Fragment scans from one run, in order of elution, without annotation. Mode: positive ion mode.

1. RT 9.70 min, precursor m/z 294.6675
strong (>30%): 136.9315 154.9419
medium (5-30%): 112.9908 118.9232 125.0002 130.0261 180.9552 184.0722 192.9566 239.0188

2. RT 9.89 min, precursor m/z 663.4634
strong (>30%): 663.4627
medium (5-30%): 193.1272 315.6583 327.3844 337.2786 341.2995 391.9953 531.4429 532.0809 622.0281

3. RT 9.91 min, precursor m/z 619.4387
strong (>30%): 455.9874 477.9893 540.0056 619.4376
medium (5-30%): 393.9705 413.9718 415.9695 475.9937 541.0049 558.0138

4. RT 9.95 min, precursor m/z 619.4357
strong (>30%): 477.9882 540.0065 558.0150 619.4375
medium (5-30%): 289.9357 331.9571 393.9687 415.9690 475.9953 540.9999

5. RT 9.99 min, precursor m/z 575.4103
strong (>30%): 575.4113
medium (5-30%): 104.1073 153.1040 168.9725 184.0714 185.0690 251.9711 345.9000 486.1452 501.5001

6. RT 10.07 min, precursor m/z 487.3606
strong (>30%): 487.3601
medium (5-30%): 183.0860 252.9864 273.0854 313.2728 367.1908 368.1913 396.1123 413.8258 445.2632

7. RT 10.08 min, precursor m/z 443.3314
strong (>30%): 443.3324
medium (5-30%): 172.9723 256.9587 309.1736 319.1970 336.9714 347.0337 415.0533 424.1730 441.2968

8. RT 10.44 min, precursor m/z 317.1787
strong (>30%): 317.1788
medium (5-30%): 105.0697 110.9746 117.0707 119.0873 133.1010 145.1009 157.1054 215.1404 279.1327

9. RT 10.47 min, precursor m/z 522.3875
strong (>30%): 184.0727 341.3021
medium (5-30%): 98.9856 104.1039 155.0076 267.2642 341.1849 354.2934 383.3546 506.3707

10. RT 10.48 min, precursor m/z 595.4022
strong (>30%): 317.1788 335.1872
medium (5-30%): 184.0740 240.1432 301.2128 318.1813 336.1973 337.2017 341.1805 344.1957

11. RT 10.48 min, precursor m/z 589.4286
strong (>30%): 589.4280
medium (5-30%): 105.1108 310.0298 317.1796 335.1807 438.7653 441.5336 498.9895 529.0052 556.0003

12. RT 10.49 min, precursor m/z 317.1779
strong (>30%): 317.1765
medium (5-30%): 105.0682 110.9760 121.0389 128.9875 163.0416 168.0475 171.1170 175.1462 205.1662

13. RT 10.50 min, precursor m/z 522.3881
strong (>30%): 104.1066 184.0730 341.3040 348.3603
medium (5-30%): 173.0178 216.0657 267.2688 317.1749 354.2963 383.3515

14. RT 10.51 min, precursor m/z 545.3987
strong (>30%): 545.4031
medium (5-30%): 104.1065 131.0242 309.3782 317.1748 335.1889 341.3050 410.3588 461.2633 488.2726

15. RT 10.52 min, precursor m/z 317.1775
strong (>30%): 317.1775
medium (5-30%): 95.0902 97.9671 110.9779 119.0857 159.0837 177.0601 184.0755 199.0633 201.1656

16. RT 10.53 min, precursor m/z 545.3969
strong (>30%): 545.3999
medium (5-30%): 152.0027 317.1806 341.1775 341.3051 443.2528 461.2683 494.0269 503.3199 519.2182

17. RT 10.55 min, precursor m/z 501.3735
strong (>30%): 501.3743
medium (5-30%): 181.0878 317.1768 329.6678 331.1983 335.1780 359.0345 370.8834 379.3906 445.1539

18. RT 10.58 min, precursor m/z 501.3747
strong (>30%): 501.3749
medium (5-30%): 295.0484 306.1658 317.1787 335.1923 336.9963 443.2660 466.7618 467.7599 499.3575

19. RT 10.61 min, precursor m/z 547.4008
strong (>30%): 293.1787 311.1880
medium (5-30%): 294.1790 312.1925 313.2066 329.2009 330.2018 342.3128 545.3983
weak (<5%): 104.1052

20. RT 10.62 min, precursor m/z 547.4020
strong (>30%): 293.1784 311.1890 329.1980
medium (5-30%): 294.1801 312.1927 330.2057 341.3011 487.2734
weak (<5%): 313.1943 545.3950

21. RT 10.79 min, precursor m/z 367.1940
strong (>30%): 367.1939
medium (5-30%): 119.0117 137.0252 157.0228 171.0427 211.0626 237.0726 271.1012 281.1772 317.1969

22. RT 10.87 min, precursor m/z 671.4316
strong (>30%): 367.1942
medium (5-30%): 343.1947 368.1979
weak (<5%): 340.2906 344.2020 351.2166 352.2263 361.2089 369.2000 385.2029

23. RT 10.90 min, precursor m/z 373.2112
strong (>30%): 373.2106
medium (5-30%): 121.0434 183.0251 202.0397 233.0688 275.1415 327.2139 331.2310 333.1456 353.1669

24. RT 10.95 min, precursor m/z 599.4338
strong (>30%): 319.1938 337.2042
medium (5-30%): 320.1970 338.2073 355.2140 543.3397
weak (<5%): 104.1061 321.2042 339.2071 356.2189

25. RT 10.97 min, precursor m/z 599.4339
strong (>30%): 319.1937 337.2045
medium (5-30%): 320.1975 338.2072 355.2140 543.3416
weak (<5%): 104.1070 321.2246 339.2076 544.3434

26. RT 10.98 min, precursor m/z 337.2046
strong (>30%): 156.9760 170.9969 319.1931 337.2045
medium (5-30%): 165.0223 168.9790 169.0156 174.9874 189.0070 199.0261

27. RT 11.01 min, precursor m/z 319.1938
strong (>30%): 319.1924
medium (5-30%): 97.1017 109.1009 121.1017 128.9797 135.0482 161.1349 169.1046 171.0313 223.0934

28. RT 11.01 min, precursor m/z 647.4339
strong (>30%): 343.1935 367.1939
medium (5-30%): 327.2174 344.1963 361.2050 368.1967
weak (<5%): 337.2047 362.1998 369.2043 385.2065

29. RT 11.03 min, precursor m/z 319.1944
strong (>30%): 319.1935
medium (5-30%): 97.9677 110.9742 113.9467 147.1209 161.1298 167.0354 189.1643 204.0647 299.2378

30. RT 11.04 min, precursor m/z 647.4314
strong (>30%): 367.1942
medium (5-30%): 343.1930 344.1986 361.2027 368.1967 369.2079 370.2181 629.4454
weak (<5%): 327.2135 387.2178

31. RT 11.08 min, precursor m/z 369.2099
strong (>30%): 367.1928 369.2081
medium (5-30%): 97.9661 110.9746 135.1199 165.0606 211.0619 319.1918 327.2139 341.2044

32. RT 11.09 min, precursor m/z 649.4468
strong (>30%): 367.1926 369.2100
medium (5-30%): 343.1916 344.1971 368.1955 370.2119 387.2206
weak (<5%): 353.2221 371.2028 385.2066

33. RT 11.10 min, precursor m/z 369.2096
strong (>30%): 367.1938 369.2076
medium (5-30%): 110.9755 141.0233 179.0388 239.0882 251.0997 271.1178 273.1149 341.1981

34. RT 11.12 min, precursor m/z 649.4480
strong (>30%): 367.1937 369.2099
medium (5-30%): 343.1888 368.1957 370.2111 387.2208
weak (<5%): 337.2039 349.2095 353.2375 373.2104

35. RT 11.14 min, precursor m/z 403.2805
strong (>30%): 319.1933 337.2054
medium (5-30%): 103.0722 184.0826 307.1839 343.1895 355.2205 367.1945 369.2082 369.2603

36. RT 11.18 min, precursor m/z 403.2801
strong (>30%): 319.1937 337.2040
medium (5-30%): 115.9653 117.9593 182.0373 193.0555 317.1420 343.1887 369.2091 370.2057

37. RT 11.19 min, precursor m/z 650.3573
strong (>30%): 367.1936 368.1949 369.2075 373.2088 650.3613
medium (5-30%): 343.1933 344.1954 370.2134 467.7861 569.8441

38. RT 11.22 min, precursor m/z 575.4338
strong (>30%): 319.1955 337.2038
medium (5-30%): 235.1363 301.2093 313.2127 320.1954 338.2067 355.2168 368.1942 572.3896

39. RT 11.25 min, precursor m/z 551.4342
strong (>30%): 257.2449 295.1948 313.2028 331.2148
medium (5-30%): 109.1036 296.1987 312.7236 314.2036 332.2150 411.3794

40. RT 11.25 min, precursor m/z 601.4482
strong (>30%): 345.2095 363.2206
medium (5-30%): 301.2064 319.1930 325.2116 337.2053 343.1938 346.2139 361.2036 364.2244

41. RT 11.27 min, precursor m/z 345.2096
strong (>30%): 345.2079
medium (5-30%): 97.1036 119.0894 140.0109 140.0713 185.0470 247.1046 251.0622 295.1900 325.1846

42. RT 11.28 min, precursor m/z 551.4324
strong (>30%): 295.1910 313.2037 314.2086 331.2145
medium (5-30%): 257.2474 296.1990 332.2183 333.2124 376.3931 411.3820

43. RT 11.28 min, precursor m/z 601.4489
strong (>30%): 345.2094 363.2197
medium (5-30%): 337.2075 343.1944 344.2008 346.2126 361.2069 364.2264 365.2258
weak (<5%): 302.2156

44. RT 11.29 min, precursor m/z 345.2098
strong (>30%): 345.2094
medium (5-30%): 96.0885 110.9737 113.9977 121.0997 131.0010 161.0858 165.1348 229.1249 343.1984

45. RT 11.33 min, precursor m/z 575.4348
strong (>30%): 319.1947 337.2037 338.2097
medium (5-30%): 257.2415 301.2099 313.2058 314.2000 320.2021 355.2130 573.4443

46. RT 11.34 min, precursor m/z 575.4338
strong (>30%): 319.1941 337.2054
medium (5-30%): 123.1148 297.2168 313.2035 320.1936 331.2106 338.2098 355.2143 363.2299

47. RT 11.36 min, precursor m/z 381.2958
strong (>30%): 295.1934 296.2003 313.2027 331.2150 360.2475
medium (5-30%): 223.0875 279.2124 332.2150 343.1917 345.2068

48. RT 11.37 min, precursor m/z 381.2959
strong (>30%): 295.1931 313.2046 331.2151 360.2490
medium (5-30%): 225.1165 317.1979 332.2202 333.2437 361.2450 381.2934

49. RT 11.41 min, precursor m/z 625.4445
strong (>30%): 622.0283
medium (5-30%): 325.2099 343.1942 345.2106 363.2191 367.1894 413.9812 475.9861 540.0048 623.0331

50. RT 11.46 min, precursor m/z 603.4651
strong (>30%): 321.2092 337.2063 339.2191 357.2300
medium (5-30%): 319.1953 320.1967 322.2126 325.2106 338.2052 340.2220

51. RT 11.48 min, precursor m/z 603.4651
strong (>30%): 321.2092 339.2203
medium (5-30%): 319.1931 322.2136 325.2086 337.2043 338.2064 340.2233 357.2299 358.2345

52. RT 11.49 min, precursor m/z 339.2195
strong (>30%): 321.2107 331.2202 339.2184
medium (5-30%): 105.0089 158.9935 163.1332 185.0047 187.0044 189.0091 337.2028

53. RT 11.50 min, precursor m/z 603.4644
strong (>30%): 321.2098 339.2202
medium (5-30%): 319.1937 322.2130 337.2054 340.2227 357.2307
weak (<5%): 325.2089 341.2242 358.2354

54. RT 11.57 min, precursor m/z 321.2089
strong (>30%): 121.1001 321.2115
medium (5-30%): 109.1039 111.1134 135.1174 139.1246 163.1491 223.0967 247.2417 265.2497

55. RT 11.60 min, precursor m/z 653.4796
strong (>30%): 371.2258 372.2289
medium (5-30%): 389.2347 390.2422
weak (<5%): 329.2321 366.1285 369.2451 373.1971 373.2339 651.4281

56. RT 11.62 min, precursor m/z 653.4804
strong (>30%): 371.2256
medium (5-30%): 369.2104 372.2279 373.2251 389.2333 390.2431
weak (<5%): 204.0901 265.2523 370.2229 375.2272

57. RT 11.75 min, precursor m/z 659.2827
strong (>30%): 659.2827
medium (5-30%): 269.0875 353.2372 365.2318 377.2408 536.8754 657.3512
weak (<5%): 388.6964 499.8389 651.5090

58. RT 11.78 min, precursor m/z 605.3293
strong (>30%): 184.0734
medium (5-30%): 104.1074 154.9301 321.2092 322.2109 332.7029 339.2192 347.2275 348.2357 365.2310

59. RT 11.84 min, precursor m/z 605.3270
strong (>30%): 104.1056 184.0715
medium (5-30%): 177.9202 321.2110 322.2115 339.2195 340.2278 357.2307 459.2786 523.2754

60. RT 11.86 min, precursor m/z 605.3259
strong (>30%): 104.1066 184.0716
medium (5-30%): 136.9210 254.8415 321.2119 332.7120 339.2190 357.2477 425.3945 523.2902

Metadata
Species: Mus musculus
Mass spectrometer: maXis
Preparation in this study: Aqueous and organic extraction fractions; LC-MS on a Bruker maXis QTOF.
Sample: extract: aqueous
Dataset: Mouse dataset
MassIVE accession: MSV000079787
